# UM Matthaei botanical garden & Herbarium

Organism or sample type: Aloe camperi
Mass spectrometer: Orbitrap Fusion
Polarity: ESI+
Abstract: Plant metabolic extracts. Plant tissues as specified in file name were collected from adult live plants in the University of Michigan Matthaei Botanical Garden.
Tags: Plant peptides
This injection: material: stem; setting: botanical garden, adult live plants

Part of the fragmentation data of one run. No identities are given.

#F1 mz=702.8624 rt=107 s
intense, over 30% at m/z 226.951.
moderate, 10 to 30% at m/z 90.977, 158.964, 362.926.
faint, up to 10% at m/z 294.939, 430.913.

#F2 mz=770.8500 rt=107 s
intense, over 30% at m/z 226.951.
moderate, 10 to 30% at m/z 90.977, 158.964, 362.925, 430.913.
faint, up to 10% at m/z 294.938.

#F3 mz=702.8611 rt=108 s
intense, over 30% at m/z 226.951.
moderate, 10 to 30% at m/z 158.964, 362.925.
faint, up to 10% at m/z 90.977, 294.938, 430.913.

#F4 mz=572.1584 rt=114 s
intense, over 30% at m/z 206.045, 389.101.
moderate, 10 to 30% at m/z 336.936, 426.996.
faint, up to 10% at m/z 74.098, 85.985, 482.809, 550.755.

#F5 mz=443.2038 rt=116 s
intense, over 30% at m/z 263.054, 443.201.
moderate, 10 to 30% at m/z 167.034, 281.066, 281.149.
faint, up to 10% at m/z 73.892, 84.082, 85.029, 91.126, 214.941, 249.041, 306.150, 337.003, 340.395.

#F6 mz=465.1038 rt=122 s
intense, over 30% at m/z 227.031, 421.109, 465.099.
moderate, 10 to 30% at m/z 259.058, 303.048, 336.949, 336.986.
faint, up to 10% at m/z 88.098, 135.061, 303.132, 337.039, 389.085, 445.248.

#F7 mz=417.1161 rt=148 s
intense, over 30% at m/z 267.065, 285.075, 417.114.
faint, up to 10% at m/z 52.999, 249.920.

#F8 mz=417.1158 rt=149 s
intense, over 30% at m/z 417.113.
moderate, 10 to 30% at m/z 267.066, 285.075, 336.924, 336.962.
faint, up to 10% at m/z 337.031, 415.294.

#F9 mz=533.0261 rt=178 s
intense, over 30% at m/z 288.041, 320.030.
moderate, 10 to 30% at m/z 259.002.
faint, up to 10% at m/z 82.870, 131.010, 138.959, 146.984, 159.929, 245.041, 336.898, 336.934, 336.988, 386.452, 412.729.

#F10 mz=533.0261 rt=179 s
intense, over 30% at m/z 288.040, 320.030.
moderate, 10 to 30% at m/z 259.001.
faint, up to 10% at m/z 198.081, 203.960, 245.040.

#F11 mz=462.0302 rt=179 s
intense, over 30% at m/z 261.017, 277.013.
moderate, 10 to 30% at m/z 116.053, 279.028, 289.048, 321.038.
faint, up to 10% at m/z 100.076, 221.970, 229.045, 290.318, 320.032, 336.894, 336.928, 336.982.

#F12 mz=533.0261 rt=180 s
intense, over 30% at m/z 288.040, 320.030.
moderate, 10 to 30% at m/z 259.002.
faint, up to 10% at m/z 72.081, 115.905, 198.081, 245.039.

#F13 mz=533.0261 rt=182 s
intense, over 30% at m/z 288.041, 320.031.
moderate, 10 to 30% at m/z 259.001.
faint, up to 10% at m/z 56.050, 56.054, 192.944, 214.747, 341.997, 453.537.

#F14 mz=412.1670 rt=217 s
intense, over 30% at m/z 248.099, 249.075, 250.079, 368.141, 412.167.
moderate, 10 to 30% at m/z 247.096, 350.131, 367.139.
faint, up to 10% at m/z 151.039, 152.042, 207.066, 208.068, 218.089, 278.110.

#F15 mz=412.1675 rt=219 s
intense, over 30% at m/z 248.099, 368.141, 412.167.
moderate, 10 to 30% at m/z 247.096, 249.075, 250.079, 350.131, 367.138.
faint, up to 10% at m/z 151.039, 208.068, 217.086, 218.089, 272.100, 278.110.

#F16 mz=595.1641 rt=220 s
intense, over 30% at m/z 299.054, 329.065, 353.066, 595.160.
moderate, 10 to 30% at m/z 71.050, 85.029, 271.058, 347.093, 383.075, 395.075, 413.087, 431.095, 433.108, 449.106.

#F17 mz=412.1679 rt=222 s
intense, over 30% at m/z 248.099, 368.141, 412.167.
moderate, 10 to 30% at m/z 247.096, 250.079, 350.131, 367.139.
faint, up to 10% at m/z 217.085, 218.089, 249.075, 260.099, 278.110, 290.110, 332.121.

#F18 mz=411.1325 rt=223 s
intense, over 30% at m/z 247.096, 367.138.
moderate, 10 to 30% at m/z 249.075, 349.127.
faint, up to 10% at m/z 205.085, 207.065, 217.086, 259.096, 271.096, 277.106, 331.117.

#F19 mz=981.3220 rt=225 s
intense, over 30% at m/z 249.075, 409.148, 411.128.
faint, up to 10% at m/z 151.039, 207.065, 289.106.

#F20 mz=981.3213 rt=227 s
intense, over 30% at m/z 249.075, 409.148, 411.128.
faint, up to 10% at m/z 151.038, 207.064, 289.106.

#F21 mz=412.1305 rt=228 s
intense, over 30% at m/z 249.075, 250.079.
faint, up to 10% at m/z 151.039, 152.042, 207.065, 208.068, 247.096, 248.099, 249.102, 250.103, 290.109, 291.112, 292.115, 370.146.

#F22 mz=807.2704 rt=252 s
intense, over 30% at m/z 397.148.
moderate, 10 to 30% at m/z 249.075, 277.107, 379.138.
faint, up to 10% at m/z 215.070, 233.081, 287.091, 299.091, 301.106, 317.102, 335.112, 343.114, 361.127, 747.190.

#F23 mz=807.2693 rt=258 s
intense, over 30% at m/z 249.075, 397.148.
moderate, 10 to 30% at m/z 277.107, 379.138.
faint, up to 10% at m/z 215.070, 233.081, 287.091, 299.091, 301.107, 317.102, 331.117, 335.112, 353.122, 361.128.

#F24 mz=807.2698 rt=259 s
intense, over 30% at m/z 249.075, 397.148.
moderate, 10 to 30% at m/z 277.106, 379.138.
faint, up to 10% at m/z 215.070, 233.081, 287.091, 299.091, 301.107, 317.102, 331.116, 335.112, 343.118, 361.125.

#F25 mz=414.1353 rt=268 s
intense, over 30% at m/z 249.075, 250.079, 251.081, 252.083.
moderate, 10 to 30% at m/z 151.039.
faint, up to 10% at m/z 152.042, 153.044, 154.046, 208.068.

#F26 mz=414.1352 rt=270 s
intense, over 30% at m/z 249.075, 250.079, 251.081, 252.083.
moderate, 10 to 30% at m/z 151.039, 152.042.
faint, up to 10% at m/z 153.044, 154.047, 208.068.

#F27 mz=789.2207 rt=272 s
intense, over 30% at m/z 217.049, 249.075, 379.102.
moderate, 10 to 30% at m/z 235.060, 627.169.
faint, up to 10% at m/z 151.039, 161.059, 301.069, 343.080, 361.091.

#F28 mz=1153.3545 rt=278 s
intense, over 30% at m/z 147.044, 177.054, 573.174.
moderate, 10 to 30% at m/z 145.028, 621.174, 639.185.
faint, up to 10% at m/z 289.106, 597.173, 675.206, 693.215, 821.242, 839.250, 851.252, 869.262.

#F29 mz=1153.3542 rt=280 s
intense, over 30% at m/z 147.044, 177.054, 573.174.
moderate, 10 to 30% at m/z 145.028, 621.174, 639.185.
faint, up to 10% at m/z 289.106, 593.181, 597.173, 675.204, 687.186, 821.239, 839.251, 851.251.

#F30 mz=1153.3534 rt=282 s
intense, over 30% at m/z 147.044, 177.054, 573.174.
moderate, 10 to 30% at m/z 145.028, 621.175, 639.184.
faint, up to 10% at m/z 289.106, 593.179, 597.172, 657.196, 675.209, 693.219, 705.196, 851.249.
